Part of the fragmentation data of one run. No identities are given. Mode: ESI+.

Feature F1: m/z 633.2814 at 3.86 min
peak_mz | 118.0862 | 516.2017 | 118.0433 | 184.0029 | 182.9953 | 150.0156 | 119.0512 | 151.0230
INTENSITY | 1.00 | 0.38 | 0.26 | 0.17 | 0.14 | 0.13 | 0.11 | 0.03

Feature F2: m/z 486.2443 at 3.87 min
peak_mz | 118.0434 | 151.0233 | 486.2450 | 152.0311 | 86.0714 | 150.0155 | 87.0792 | 445.3498 | 118.0863 | 153.0189 | 154.0267 | 258.2288 | 257.2269 | 76.0218
INTENSITY | 1.00 | 0.66 | 0.50 | 0.31 | 0.23 | 0.19 | 0.19 | 0.10 | 0.07 | 0.07 | 0.04 | 0.03 | 0.02 | 0.02

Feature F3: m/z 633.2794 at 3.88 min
peak_mz | 118.0863 | 516.2019 | 118.0434 | 184.0032 | 182.9954 | 150.0156 | 119.0513
INTENSITY | 1.00 | 0.41 | 0.28 | 0.18 | 0.12 | 0.12 | 0.10

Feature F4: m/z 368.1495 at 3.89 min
peak_mz | 368.1496 | 119.0512 | 118.0434 | 86.0714 | 151.0233 | 95.0604 | 112.0869 | 152.0312 | 76.0218 | 101.0169 | 350.3176 | 87.0793 | 308.1469 | 351.3000 | 84.0559 | 150.0155 | 303.2783 | 157.1227
INTENSITY | 1.00 | 0.53 | 0.39 | 0.22 | 0.15 | 0.07 | 0.07 | 0.05 | 0.04 | 0.04 | 0.03 | 0.03 | 0.03 | 0.03 | 0.03 | 0.02 | 0.02 | 0.01

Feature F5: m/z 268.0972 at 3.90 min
peak_mz | 119.0512 | 268.0972 | 118.0434 | 86.0714 | 151.0233 | 181.0173 | 115.0576 | 90.9768 | 208.0937 | 76.0218 | 87.0792 | 150.0157 | 152.0314 | 101.0168 | 147.0297 | 84.0558 | 250.1776
INTENSITY | 1.00 | 0.90 | 0.45 | 0.35 | 0.16 | 0.09 | 0.08 | 0.06 | 0.05 | 0.04 | 0.04 | 0.04 | 0.03 | 0.03 | 0.02 | 0.02 | 0.02

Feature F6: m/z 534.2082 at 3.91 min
peak_mz | 534.2113 | 118.0434 | 150.0154 | 119.0513 | 184.0030 | 182.9950 | 151.0233 | 86.0714 | 152.0310 | 76.0217 | 87.0793 | 184.0729 | 330.3732 | 425.3858 | 181.9863 | 206.0570 | 379.3589 | 104.1066
INTENSITY | 1.00 | 0.75 | 0.50 | 0.38 | 0.31 | 0.20 | 0.20 | 0.16 | 0.06 | 0.06 | 0.05 | 0.05 | 0.05 | 0.05 | 0.04 | 0.04 | 0.04 | 0.04

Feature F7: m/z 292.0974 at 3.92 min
peak_mz | 118.0433 | 119.0512 | 182.9953 | 292.0969 | 184.0031 | 86.0714 | 76.0218 | 151.0234 | 84.0556 | 101.0168 | 141.0732
INTENSITY | 1.00 | 0.65 | 0.27 | 0.21 | 0.18 | 0.14 | 0.08 | 0.05 | 0.04 | 0.03 | 0.02

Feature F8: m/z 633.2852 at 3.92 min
peak_mz | 118.0862 | 516.2032 | 118.0433 | 184.0032 | 182.9955 | 119.0511 | 150.0155 | 151.0232 | 491.7451 | 170.1287 | 521.8566 | 150.8706
INTENSITY | 1.00 | 0.45 | 0.35 | 0.24 | 0.17 | 0.14 | 0.12 | 0.03 | 0.02 | 0.02 | 0.02 | 0.02

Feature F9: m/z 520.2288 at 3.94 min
peak_mz | 118.0433 | 119.0513 | 520.2316 | 150.0155 | 182.9954 | 184.9909 | 184.0032 | 152.0112 | 185.9991 | 120.0391 | 86.0714 | 121.0471 | 151.0238 | 104.1068 | 187.9950 | 76.0219 | 84.0559 | 152.0314
INTENSITY | 1.00 | 0.58 | 0.57 | 0.33 | 0.30 | 0.21 | 0.18 | 0.17 | 0.15 | 0.14 | 0.13 | 0.09 | 0.09 | 0.07 | 0.07 | 0.05 | 0.04 | 0.04

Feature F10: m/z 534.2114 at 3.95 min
peak_mz | 534.2115 | 118.0433 | 150.0154 | 119.0512 | 184.0033 | 86.0715 | 182.9949 | 151.0232 | 152.0309 | 184.0739 | 84.0557
INTENSITY | 1.00 | 0.62 | 0.56 | 0.33 | 0.22 | 0.13 | 0.12 | 0.11 | 0.10 | 0.05 | 0.04

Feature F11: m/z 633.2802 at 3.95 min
peak_mz | 118.0862 | 516.2009 | 184.0032 | 118.0433 | 182.9954 | 119.0511 | 150.0154 | 86.0714 | 411.9274 | 471.1468 | 86.9666 | 483.5012 | 123.9160
INTENSITY | 1.00 | 0.37 | 0.25 | 0.17 | 0.16 | 0.14 | 0.06 | 0.02 | 0.02 | 0.02 | 0.02 | 0.02 | 0.02

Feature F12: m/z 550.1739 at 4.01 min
peak_mz | 151.0233 | 153.0191 | 87.0792 | 86.0714 | 550.1717 | 118.0434 | 150.0156 | 119.0513 | 181.9872 | 184.0026 | 119.0688 | 182.9948 | 152.0116 | 183.9830 | 87.9770
INTENSITY | 1.00 | 0.37 | 0.29 | 0.28 | 0.13 | 0.11 | 0.11 | 0.06 | 0.05 | 0.04 | 0.03 | 0.02 | 0.02 | 0.02 | 0.02

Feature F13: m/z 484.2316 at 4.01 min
peak_mz | 151.0233 | 152.0311 | 484.2284 | 86.0714 | 118.0434 | 87.0792 | 150.0155 | 184.0031 | 107.0855 | 120.0587 | 163.1114
INTENSITY | 1.00 | 0.49 | 0.46 | 0.27 | 0.26 | 0.26 | 0.05 | 0.05 | 0.04 | 0.03 | 0.03

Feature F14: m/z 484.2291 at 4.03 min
peak_mz | 151.0233 | 152.0311 | 484.2283 | 87.0792 | 118.0433 | 184.0733 | 86.0713 | 101.0597 | 107.0854 | 150.0154 | 185.0762 | 184.0038
INTENSITY | 1.00 | 0.49 | 0.36 | 0.28 | 0.22 | 0.21 | 0.21 | 0.16 | 0.04 | 0.04 | 0.04 | 0.02

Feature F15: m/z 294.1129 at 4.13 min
peak_mz | 118.0434 | 119.0512 | 294.1131 | 182.9952 | 171.1381 | 184.0033 | 86.0714 | 76.0219 | 101.0169 | 84.0558 | 151.0234 | 239.2376
INTENSITY | 1.00 | 0.58 | 0.25 | 0.23 | 0.22 | 0.20 | 0.14 | 0.08 | 0.05 | 0.05 | 0.04 | 0.02

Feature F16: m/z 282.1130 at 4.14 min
peak_mz | 282.1128 | 119.0512 | 118.0434 | 86.0714 | 151.0235 | 195.0332 | 222.1092 | 129.0733 | 150.0155 | 76.0218 | 152.0309 | 87.0791 | 84.0557 | 101.0168 | 130.0809 | 161.0451
INTENSITY | 1.00 | 0.98 | 0.48 | 0.37 | 0.21 | 0.09 | 0.06 | 0.06 | 0.05 | 0.05 | 0.04 | 0.04 | 0.03 | 0.03 | 0.02 | 0.02

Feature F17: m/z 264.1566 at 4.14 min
peak_mz | 264.1563 | 177.0766 | 118.0433 | 205.1080 | 87.0792 | 204.1530 | 87.0264 | 143.0887 | 109.1010 | 101.0421 | 86.0714 | 151.0231 | 224.2512 | 188.9774 | 118.9799 | 182.9665
INTENSITY | 1.00 | 0.32 | 0.25 | 0.18 | 0.13 | 0.12 | 0.11 | 0.11 | 0.06 | 0.03 | 0.03 | 0.02 | 0.01 | 0.01 | 0.01 | 0.01

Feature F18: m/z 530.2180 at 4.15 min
peak_mz | 118.0434 | 119.0512 | 184.0032 | 182.9954 | 150.0156 | 530.2173 | 86.0714 | 151.0239 | 145.1010 | 104.1070 | 117.0699 | 76.0218 | 498.1914 | 159.1168 | 99.0806 | 137.0596 | 120.0587 | 152.0317
INTENSITY | 1.00 | 0.91 | 0.85 | 0.72 | 0.45 | 0.39 | 0.12 | 0.10 | 0.07 | 0.05 | 0.04 | 0.04 | 0.04 | 0.04 | 0.03 | 0.03 | 0.03 | 0.03

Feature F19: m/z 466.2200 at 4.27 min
peak_mz | 151.0233 | 152.0312 | 87.0792 | 86.0714 | 466.2184 | 118.0435 | 207.1007 | 184.0733 | 121.1013
INTENSITY | 1.00 | 0.32 | 0.22 | 0.21 | 0.20 | 0.17 | 0.02 | 0.02 | 0.02

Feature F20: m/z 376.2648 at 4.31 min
peak_mz | 99.0441 | 376.2597 | 302.1863 | 293.1860 | 209.1287 | 292.2021 | 83.0857 | 275.1753
INTENSITY | 1.00 | 0.93 | 0.13 | 0.07 | 0.06 | 0.05 | 0.03 | 0.02

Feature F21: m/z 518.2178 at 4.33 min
peak_mz | 184.0031 | 119.0513 | 118.0434 | 182.9954 | 518.2183 | 150.0158 | 151.0230 | 86.0713 | 104.1067 | 377.2656 | 459.2492 | 91.0543 | 137.1192 | 279.1791 | 184.0730 | 131.0857 | 194.0000 | 92.9543
INTENSITY | 1.00 | 0.80 | 0.75 | 0.58 | 0.34 | 0.17 | 0.15 | 0.10 | 0.07 | 0.05 | 0.04 | 0.04 | 0.04 | 0.04 | 0.04 | 0.04 | 0.04 | 0.04

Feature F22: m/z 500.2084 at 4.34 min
peak_mz | 152.0312 | 118.0434 | 150.0156 | 119.0513 | 151.0234 | 184.0032 | 182.9955 | 500.2067 | 86.0713 | 87.0793 | 76.0219 | 328.2635 | 359.2559 | 104.1070 | 91.0546 | 89.0596 | 378.8972 | 494.1660
INTENSITY | 1.00 | 0.93 | 0.62 | 0.61 | 0.55 | 0.42 | 0.34 | 0.27 | 0.22 | 0.14 | 0.05 | 0.04 | 0.04 | 0.04 | 0.04 | 0.03 | 0.03 | 0.03

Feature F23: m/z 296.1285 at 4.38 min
peak_mz | 119.0513 | 296.1285 | 118.0434 | 86.0714 | 151.0233 | 209.0491 | 143.0888 | 87.0792 | 236.1249 | 76.0218 | 101.0169 | 152.0311 | 84.0558 | 87.0262 | 150.0148 | 278.2491 | 175.0604 | 144.0964
INTENSITY | 1.00 | 0.93 | 0.46 | 0.37 | 0.22 | 0.08 | 0.05 | 0.05 | 0.05 | 0.05 | 0.04 | 0.03 | 0.03 | 0.03 | 0.03 | 0.02 | 0.02 | 0.02

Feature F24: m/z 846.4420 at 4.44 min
peak_mz | 119.0855 | 135.0804 | 415.2115 | 281.1383 | 107.0856 | 129.0545 | 147.0652
INTENSITY | 1.00 | 0.30 | 0.21 | 0.06 | 0.05 | 0.03 | 0.03

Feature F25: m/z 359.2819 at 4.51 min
peak_mz | 300.2322 | 290.2225 | 359.2824 | 155.1064 | 187.1485 | 98.0602 | 145.1013 | 95.0855 | 81.0700 | 93.0699 | 113.0960 | 229.1588 | 119.0853 | 105.0699 | 206.1537 | 91.0542 | 131.0859 | 97.0647
INTENSITY | 1.00 | 0.13 | 0.07 | 0.07 | 0.07 | 0.04 | 0.04 | 0.04 | 0.03 | 0.03 | 0.03 | 0.03 | 0.03 | 0.03 | 0.03 | 0.03 | 0.02 | 0.02

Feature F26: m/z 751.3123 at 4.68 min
peak_mz | 437.1936 | 184.0733 | 337.1040 | 86.0966 | 124.9994 | 303.1217 | 419.8531 | 456.3912
INTENSITY | 1.00 | 0.54 | 0.21 | 0.05 | 0.03 | 0.03 | 0.02 | 0.02

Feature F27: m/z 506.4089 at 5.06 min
peak_mz | 104.1069 | 506.4051 | 132.1018 | 86.0965 | 447.2751
INTENSITY | 1.00 | 0.92 | 0.16 | 0.04 | 0.02

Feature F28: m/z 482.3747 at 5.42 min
peak_mz | 227.2006 | 341.3049 | 104.1069 | 89.0598 | 310.3106 | 85.1013 | 184.0734 | 133.0857 | 103.0390 | 95.0857
INTENSITY | 1.00 | 0.34 | 0.17 | 0.05 | 0.04 | 0.03 | 0.03 | 0.03 | 0.02 | 0.02

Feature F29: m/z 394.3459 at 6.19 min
peak_mz | 362.3164 | 394.3426 | 195.1227 | 89.0598 | 114.0662 | 133.0859 | 291.2788 | 95.0853 | 348.2999 | 81.0700 | 85.0649 | 109.1011 | 151.0961 | 334.3212 | 377.3262 | 85.1013 | 97.1013 | 107.0704
INTENSITY | 1.00 | 0.63 | 0.40 | 0.34 | 0.20 | 0.17 | 0.06 | 0.04 | 0.04 | 0.04 | 0.04 | 0.04 | 0.04 | 0.03 | 0.03 | 0.03 | 0.03 | 0.03

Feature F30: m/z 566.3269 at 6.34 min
peak_mz | 184.0030 | 119.0512 | 151.0230 | 383.3319 | 86.0713 | 365.3208 | 120.0590 | 118.0433
INTENSITY | 1.00 | 0.15 | 0.11 | 0.05 | 0.04 | 0.03 | 0.03 | 0.03

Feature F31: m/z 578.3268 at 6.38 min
peak_mz | 184.0031 | 119.0512 | 151.0231 | 184.0730 | 120.0588 | 395.3318 | 86.0715 | 119.0854 | 118.0432
INTENSITY | 1.00 | 0.15 | 0.11 | 0.05 | 0.04 | 0.04 | 0.04 | 0.03 | 0.03

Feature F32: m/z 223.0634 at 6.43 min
peak_mz | 164.0813 | 223.0642 | 164.1180
INTENSITY | 1.00 | 0.91 | 0.22

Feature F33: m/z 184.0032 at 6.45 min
peak_mz | 119.0511 | 151.0232 | 184.0031 | 86.0714 | 87.0791 | 118.0432 | 120.0591 | 124.9548 | 96.9235
INTENSITY | 1.00 | 0.65 | 0.63 | 0.38 | 0.14 | 0.13 | 0.10 | 0.09 | 0.04

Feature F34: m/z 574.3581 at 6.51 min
peak_mz | 391.2115 | 257.1170 | 289.1431 | 229.1225 | 317.1378 | 423.2380 | 331.1903 | 359.1855 | 271.1325 | 363.2165 | 285.1125 | 303.1953 | 349.1648 | 201.1273 | 335.1492 | 261.1482 | 275.1286 | 239.1068
INTENSITY | 1.00 | 0.89 | 0.59 | 0.49 | 0.46 | 0.39 | 0.33 | 0.24 | 0.21 | 0.21 | 0.21 | 0.19 | 0.18 | 0.17 | 0.16 | 0.15 | 0.14 | 0.14

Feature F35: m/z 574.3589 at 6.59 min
peak_mz | 391.2113 | 257.1172 | 289.1434 | 317.1387 | 229.1228 | 423.2383 | 349.1650 | 331.1906 | 303.1954 | 335.1491 | 363.2184 | 261.1482 | 359.1858 | 271.1330 | 239.1068 | 211.1111 | 201.1275 | 285.1126
INTENSITY | 1.00 | 0.91 | 0.74 | 0.67 | 0.60 | 0.42 | 0.34 | 0.31 | 0.24 | 0.24 | 0.20 | 0.20 | 0.19 | 0.19 | 0.18 | 0.17 | 0.17 | 0.13

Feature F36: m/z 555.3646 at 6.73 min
peak_mz | 228.1021 | 334.1283 | 288.1233 | 320.1129 | 274.1083 | 200.1066 | 256.0971 | 246.1124 | 376.1771 | 230.1180 | 330.1702 | 306.1346 | 464.2650 | 290.1389 | 292.1162 | 362.1953 | 270.1485 | 302.1759
INTENSITY | 1.00 | 0.67 | 0.66 | 0.53 | 0.47 | 0.47 | 0.44 | 0.34 | 0.30 | 0.27 | 0.23 | 0.20 | 0.20 | 0.18 | 0.18 | 0.18 | 0.17 | 0.17

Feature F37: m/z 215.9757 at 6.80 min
peak_mz | 151.0233 | 87.0792 | 86.0714 | 87.9771 | 173.9885 | 119.0690
INTENSITY | 1.00 | 0.34 | 0.27 | 0.08 | 0.05 | 0.02

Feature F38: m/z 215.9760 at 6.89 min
peak_mz | 151.0233 | 87.0792 | 86.0714 | 87.9770 | 173.9887
INTENSITY | 1.00 | 0.27 | 0.25 | 0.06 | 0.04

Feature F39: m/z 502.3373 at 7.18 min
peak_mz | 277.1434 | 175.0752 | 193.0859 | 221.0809 | 249.1479 | 203.0699 | 147.0804 | 351.2162 | 323.2214 | 383.2427 | 267.0864 | 235.0961 | 295.1543 | 253.1076 | 411.2367 | 277.1719 | 119.0850 | 267.1593
INTENSITY | 1.00 | 0.53 | 0.42 | 0.37 | 0.37 | 0.30 | 0.27 | 0.25 | 0.23 | 0.12 | 0.11 | 0.11 | 0.10 | 0.08 | 0.08 | 0.07 | 0.07 | 0.06

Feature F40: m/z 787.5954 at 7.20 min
peak_mz | 604.5251 | 728.5182 | 787.5925 | 86.0965 | 184.0734 | 146.9820 | 307.2606 | 87.0220 | 104.1070 | 349.7412 | 633.6571 | 156.8873 | 413.0312 | 172.0653
INTENSITY | 1.00 | 0.74 | 0.43 | 0.43 | 0.31 | 0.10 | 0.07 | 0.04 | 0.03 | 0.03 | 0.03 | 0.03 | 0.03 | 0.02

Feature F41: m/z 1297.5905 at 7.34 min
peak_mz | 660.2905 | 661.2938 | 659.2872 | 637.3063 | 701.3154 | 525.1828 | 581.2391 | 1031.9714 | 700.3220 | 271.0295 | 159.1796 | 335.2513
INTENSITY | 1.00 | 0.58 | 0.57 | 0.05 | 0.03 | 0.03 | 0.03 | 0.03 | 0.02 | 0.02 | 0.02 | 0.02

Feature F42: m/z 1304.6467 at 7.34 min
peak_mz | 637.3052 | 581.2424 | 525.1818 | 668.3451 | 337.0242 | 393.0852 | 469.1170 | 91.9020 | 1113.5654 | 834.0590 | 346.3732 | 104.9716 | 135.0183
INTENSITY | 1.00 | 0.73 | 0.27 | 0.24 | 0.23 | 0.16 | 0.09 | 0.05 | 0.04 | 0.04 | 0.03 | 0.03 | 0.03

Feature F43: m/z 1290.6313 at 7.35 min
peak_mz | 637.3052 | 581.2427 | 525.1794 | 337.0236 | 393.0858 | 469.1184 | 147.1168 | 239.0474 | 83.0493
INTENSITY | 1.00 | 0.71 | 0.31 | 0.16 | 0.13 | 0.07 | 0.05 | 0.04 | 0.03

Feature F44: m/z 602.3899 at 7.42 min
peak_mz | 243.1016 | 377.1960 | 303.1224 | 345.1695 | 215.1066 | 317.1746 | 271.0967 | 275.1277 | 289.1073 | 419.2431 | 261.1125 | 187.1116 | 451.2688 | 289.1791 | 409.2228 | 359.1842 | 321.1331 | 233.1176
INTENSITY | 1.00 | 0.81 | 0.77 | 0.69 | 0.59 | 0.56 | 0.45 | 0.41 | 0.34 | 0.32 | 0.29 | 0.23 | 0.22 | 0.21 | 0.19 | 0.12 | 0.12 | 0.12

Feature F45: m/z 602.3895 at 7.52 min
peak_mz | 243.1015 | 377.1958 | 303.1227 | 215.1067 | 317.1745 | 345.1697 | 275.1277 | 271.0964 | 419.2428 | 289.1069 | 261.1123 | 451.2686 | 289.1795 | 187.1117 | 409.2219 | 349.2008 | 321.1335 | 197.0962
INTENSITY | 1.00 | 0.79 | 0.62 | 0.60 | 0.58 | 0.52 | 0.45 | 0.44 | 0.31 | 0.30 | 0.29 | 0.27 | 0.25 | 0.20 | 0.17 | 0.16 | 0.14 | 0.11

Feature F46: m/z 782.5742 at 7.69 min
peak_mz | 184.0733 | 146.9818 | 86.0965 | 782.5656 | 599.5011 | 723.4917 | 577.5200 | 124.9999 | 95.0854 | 185.0758 | 81.0700 | 518.3680 | 83.0855
INTENSITY | 1.00 | 0.45 | 0.29 | 0.23 | 0.21 | 0.19 | 0.07 | 0.04 | 0.04 | 0.03 | 0.02 | 0.02 | 0.02

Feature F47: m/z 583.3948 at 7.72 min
peak_mz | 306.0977 | 260.0919 | 362.1598 | 262.1081 | 316.1550 | 288.0857 | 216.1028 | 380.1727 | 214.0863 | 170.0968 | 242.0806 | 232.0972 | 436.2350 | 344.1489 | 256.1338 | 334.1665 | 244.0969 | 278.1031
INTENSITY | 1.00 | 0.70 | 0.69 | 0.51 | 0.38 | 0.36 | 0.35 | 0.34 | 0.30 | 0.29 | 0.25 | 0.23 | 0.20 | 0.20 | 0.19 | 0.19 | 0.19 | 0.18

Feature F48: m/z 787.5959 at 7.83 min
peak_mz | 604.5275 | 728.5190 | 787.5944 | 184.0732 | 86.0965 | 146.9815 | 185.0771 | 307.2614 | 104.1074 | 124.9999
INTENSITY | 1.00 | 0.72 | 0.48 | 0.45 | 0.37 | 0.11 | 0.05 | 0.05 | 0.04 | 0.03

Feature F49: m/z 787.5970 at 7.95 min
peak_mz | 184.0732 | 604.5272 | 728.5199 | 787.5936 | 86.0965 | 185.0770 | 146.9817 | 125.0003 | 279.2292 | 307.2618 | 397.4371 | 259.0732 | 382.7252 | 104.1068 | 530.3824 | 377.1081 | 98.0120 | 90.9622
INTENSITY | 1.00 | 0.86 | 0.54 | 0.43 | 0.38 | 0.11 | 0.09 | 0.05 | 0.05 | 0.04 | 0.04 | 0.03 | 0.03 | 0.03 | 0.03 | 0.03 | 0.02 | 0.02

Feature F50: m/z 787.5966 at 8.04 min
peak_mz | 184.0733 | 604.5277 | 728.5194 | 787.5955 | 86.0965 | 185.0768 | 146.9818 | 124.9999 | 333.9217 | 215.8547 | 259.1163 | 104.1068 | 570.0734
INTENSITY | 1.00 | 0.84 | 0.56 | 0.38 | 0.32 | 0.12 | 0.08 | 0.04 | 0.02 | 0.02 | 0.02 | 0.02 | 0.02

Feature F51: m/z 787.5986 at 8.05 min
peak_mz | 184.0732 | 604.5272 | 728.5198 | 86.0965 | 787.5954 | 185.0769 | 124.9998 | 146.9818 | 104.1073 | 307.2603
INTENSITY | 1.00 | 0.68 | 0.47 | 0.37 | 0.31 | 0.13 | 0.06 | 0.05 | 0.03 | 0.03

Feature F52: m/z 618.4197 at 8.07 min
peak_mz | 319.1541 | 245.0807 | 217.0859 | 393.2263 | 235.0966 | 291.1593 | 263.0913 | 189.0911 | 351.1801 | 277.1069 | 309.0974 | 337.1630 | 425.2516 | 263.1634 | 467.2995 | 249.1128 | 223.1339 | 295.1178
INTENSITY | 1.00 | 0.67 | 0.65 | 0.61 | 0.48 | 0.46 | 0.44 | 0.41 | 0.29 | 0.28 | 0.21 | 0.19 | 0.18 | 0.18 | 0.16 | 0.12 | 0.11 | 0.11

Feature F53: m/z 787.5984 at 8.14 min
peak_mz | 184.0733 | 604.5269 | 728.5194 | 787.5959 | 86.0965 | 185.0766 | 146.9819 | 124.9999
INTENSITY | 1.00 | 0.41 | 0.26 | 0.21 | 0.21 | 0.11 | 0.07 | 0.04

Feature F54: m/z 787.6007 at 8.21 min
peak_mz | 184.0732 | 604.5269 | 86.0965 | 728.5211 | 787.5931 | 185.0765 | 124.9995 | 146.9816
INTENSITY | 1.00 | 0.23 | 0.17 | 0.16 | 0.15 | 0.14 | 0.05 | 0.03

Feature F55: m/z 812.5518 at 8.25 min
peak_mz | 184.0732 | 629.4743 | 86.0965 | 753.4672 | 812.5560 | 124.9998 | 185.0770
INTENSITY | 1.00 | 0.31 | 0.18 | 0.16 | 0.04 | 0.03 | 0.02

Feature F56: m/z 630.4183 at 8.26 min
peak_mz | 405.2271 | 271.1324 | 243.1379 | 331.1535 | 303.1585 | 345.2062 | 373.2021 | 317.2104 | 447.2746 | 377.2338 | 215.1422 | 299.1289 | 479.3011 | 349.1649 | 285.1483 | 253.1223 | 225.1278 | 289.1442
INTENSITY | 1.00 | 0.83 | 0.76 | 0.52 | 0.50 | 0.46 | 0.45 | 0.40 | 0.35 | 0.30 | 0.28 | 0.25 | 0.23 | 0.21 | 0.21 | 0.19 | 0.17 | 0.13

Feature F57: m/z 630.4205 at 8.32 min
peak_mz | 229.0861 | 331.1536 | 247.0965 | 201.0909 | 405.2268 | 257.0809 | 303.1589 | 275.0916 | 321.0970 | 231.1016 | 349.1646 | 277.1068 | 289.1069 | 243.1383 | 275.1643 | 363.1800 | 249.1116 | 409.1864
INTENSITY | 1.00 | 0.93 | 0.82 | 0.72 | 0.72 | 0.70 | 0.68 | 0.51 | 0.41 | 0.39 | 0.36 | 0.34 | 0.28 | 0.27 | 0.25 | 0.25 | 0.22 | 0.21

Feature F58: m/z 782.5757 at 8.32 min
peak_mz | 184.0733 | 146.9818 | 86.0965 | 599.4979 | 782.5677 | 723.4906 | 577.5182 | 124.9998 | 185.0766 | 95.0856
INTENSITY | 1.00 | 0.30 | 0.20 | 0.15 | 0.14 | 0.13 | 0.06 | 0.04 | 0.04 | 0.03

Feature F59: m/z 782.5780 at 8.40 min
peak_mz | 184.0732 | 146.9817 | 86.0965 | 599.5010 | 782.5765 | 723.4928 | 124.9997 | 577.5184 | 185.0770 | 95.0857
INTENSITY | 1.00 | 0.25 | 0.22 | 0.13 | 0.11 | 0.07 | 0.06 | 0.04 | 0.03 | 0.02

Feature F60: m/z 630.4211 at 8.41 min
peak_mz | 229.0859 | 331.1538 | 405.2271 | 257.0809 | 201.0908 | 303.1590 | 275.0915 | 247.0964 | 289.1070 | 363.1806 | 349.1648 | 437.2533 | 275.1636 | 231.1012 | 261.1120 | 479.2996 | 203.1068 | 277.1077
INTENSITY | 1.00 | 0.94 | 0.62 | 0.59 | 0.57 | 0.55 | 0.48 | 0.46 | 0.36 | 0.33 | 0.25 | 0.22 | 0.22 | 0.21 | 0.16 | 0.15 | 0.14 | 0.13

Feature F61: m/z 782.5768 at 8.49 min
peak_mz | 184.0733 | 86.0965 | 146.9817 | 782.5702 | 599.5024 | 723.4949 | 577.5191 | 124.9997 | 185.0768 | 104.1068
INTENSITY | 1.00 | 0.18 | 0.18 | 0.09 | 0.08 | 0.06 | 0.04 | 0.04 | 0.03 | 0.02

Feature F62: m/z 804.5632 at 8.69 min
peak_mz | 184.0733 | 621.4832 | 86.0965 | 745.4802 | 146.9817 | 125.0000 | 85.1012
INTENSITY | 1.00 | 0.29 | 0.26 | 0.21 | 0.16 | 0.05 | 0.04

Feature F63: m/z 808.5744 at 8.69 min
peak_mz | 184.0733 | 146.9817 | 86.0965 | 625.5159 | 808.5838 | 749.5112 | 185.0772 | 124.9999 | 603.5354 | 81.0700 | 95.0854
INTENSITY | 1.00 | 0.28 | 0.22 | 0.13 | 0.11 | 0.09 | 0.06 | 0.06 | 0.03 | 0.02 | 0.02

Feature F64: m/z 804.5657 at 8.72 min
peak_mz | 184.0733 | 621.4829 | 745.4803 | 86.0965 | 146.9817 | 804.5640 | 124.9999 | 85.1013 | 104.1072
INTENSITY | 1.00 | 0.34 | 0.31 | 0.27 | 0.18 | 0.18 | 0.05 | 0.04 | 0.02

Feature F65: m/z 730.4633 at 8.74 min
peak_mz | 184.0733 | 269.1168 | 297.1121 | 185.0766 | 431.2054 | 371.1859 | 473.2529 | 399.1798 | 86.0963 | 241.1220 | 343.1894 | 357.1340 | 329.1375 | 445.2588 | 315.1223 | 403.2124 | 505.2784 | 125.0000
INTENSITY | 1.00 | 0.21 | 0.16 | 0.16 | 0.15 | 0.14 | 0.12 | 0.11 | 0.10 | 0.09 | 0.09 | 0.09 | 0.08 | 0.08 | 0.07 | 0.07 | 0.07 | 0.06

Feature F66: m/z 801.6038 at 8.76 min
peak_mz | 618.5378 | 742.5261 | 801.6060 | 86.0966 | 184.0733 | 146.9813 | 777.9751 | 270.2952 | 104.1069 | 76.1062 | 124.9992 | 202.8177
INTENSITY | 1.00 | 0.73 | 0.41 | 0.40 | 0.24 | 0.13 | 0.03 | 0.03 | 0.03 | 0.02 | 0.02 | 0.02

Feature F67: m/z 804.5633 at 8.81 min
peak_mz | 184.0732 | 621.4836 | 745.4776 | 86.0965 | 146.9817 | 804.5594 | 85.1013 | 124.9999 | 104.1067
INTENSITY | 1.00 | 0.55 | 0.43 | 0.37 | 0.26 | 0.10 | 0.05 | 0.04 | 0.03

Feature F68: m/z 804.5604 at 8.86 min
peak_mz | 184.0733 | 621.4843 | 745.4780 | 86.0965 | 146.9818 | 804.5605 | 124.9997 | 85.1012 | 104.1070
INTENSITY | 1.00 | 0.41 | 0.33 | 0.28 | 0.18 | 0.16 | 0.06 | 0.04 | 0.04

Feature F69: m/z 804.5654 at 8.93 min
peak_mz | 184.0733 | 621.4843 | 745.4780 | 86.0965 | 146.9816 | 804.5762 | 125.0000 | 414.4284 | 309.2792 | 736.5197 | 212.1322 | 711.4020 | 97.9210
INTENSITY | 1.00 | 0.45 | 0.42 | 0.37 | 0.19 | 0.17 | 0.07 | 0.04 | 0.04 | 0.03 | 0.03 | 0.03 | 0.03

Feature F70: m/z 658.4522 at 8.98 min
peak_mz | 257.1172 | 359.1849 | 229.1226 | 433.2586 | 285.1126 | 391.2120 | 331.1892 | 303.1225 | 317.1385 | 275.1271 | 289.1427 | 303.1963 | 201.1274 | 259.1336 | 211.1103 | 313.1803 | 335.1498 | 247.1318
INTENSITY | 1.00 | 0.74 | 0.44 | 0.42 | 0.39 | 0.38 | 0.38 | 0.28 | 0.26 | 0.21 | 0.20 | 0.16 | 0.16 | 0.15 | 0.12 | 0.11 | 0.11 | 0.10

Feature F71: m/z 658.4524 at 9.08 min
peak_mz | 257.1174 | 359.1854 | 229.1227 | 331.1909 | 433.2587 | 391.2117 | 285.1125 | 317.1382 | 275.1281 | 303.1234 | 289.1443 | 303.1955 | 465.2868 | 259.1327 | 201.1275 | 211.1121 | 239.1067 | 377.1965
INTENSITY | 1.00 | 0.77 | 0.66 | 0.59 | 0.57 | 0.49 | 0.45 | 0.33 | 0.31 | 0.28 | 0.23 | 0.22 | 0.21 | 0.21 | 0.20 | 0.16 | 0.16 | 0.13

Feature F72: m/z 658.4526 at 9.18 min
peak_mz | 289.1434 | 215.0703 | 391.2116 | 233.0811 | 317.1385 | 187.0754 | 263.0912 | 261.0757 | 363.2168 | 325.0918 | 279.0864 | 335.1486 | 219.0654 | 173.0598 | 381.1534 | 261.1486 | 217.0863 | 307.0810
INTENSITY | 1.00 | 0.92 | 0.65 | 0.63 | 0.51 | 0.42 | 0.33 | 0.31 | 0.29 | 0.28 | 0.26 | 0.26 | 0.25 | 0.24 | 0.23 | 0.23 | 0.22 | 0.22

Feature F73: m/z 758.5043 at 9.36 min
peak_mz | 417.1908 | 459.2381 | 283.0966 | 385.1652 | 491.2638 | 357.1706 | 255.1016 | 301.1072 | 329.1024 | 403.1744 | 533.3117 | 343.1177 | 347.1120 | 184.0734 | 431.2419 | 227.1070 | 273.1117 | 361.1283
INTENSITY | 1.00 | 0.95 | 0.94 | 0.86 | 0.83 | 0.64 | 0.63 | 0.61 | 0.54 | 0.41 | 0.40 | 0.40 | 0.35 | 0.35 | 0.28 | 0.27 | 0.23 | 0.22

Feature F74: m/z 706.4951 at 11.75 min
peak_mz | 495.2657 | 439.2029 | 607.3900 | 551.3280 | 663.4532 | 383.1399 | 327.0793 | 225.8390 | 540.7407 | 91.1253 | 634.1603 | 557.8424 | 238.9126 | 239.7795
INTENSITY | 1.00 | 0.61 | 0.58 | 0.46 | 0.35 | 0.29 | 0.12 | 0.02 | 0.02 | 0.02 | 0.02 | 0.02 | 0.02 | 0.02

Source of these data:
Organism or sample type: Tunicata
Acquired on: Q Exactive
Preparation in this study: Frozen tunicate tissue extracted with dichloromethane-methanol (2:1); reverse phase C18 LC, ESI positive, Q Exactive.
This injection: material: tunicate tissue; strain: Didemnum sp - Black and cream patch; extract: dichloromethane-methanol (2:1); method: C18 reverse phase, ESI positive, Q Exactive
Title: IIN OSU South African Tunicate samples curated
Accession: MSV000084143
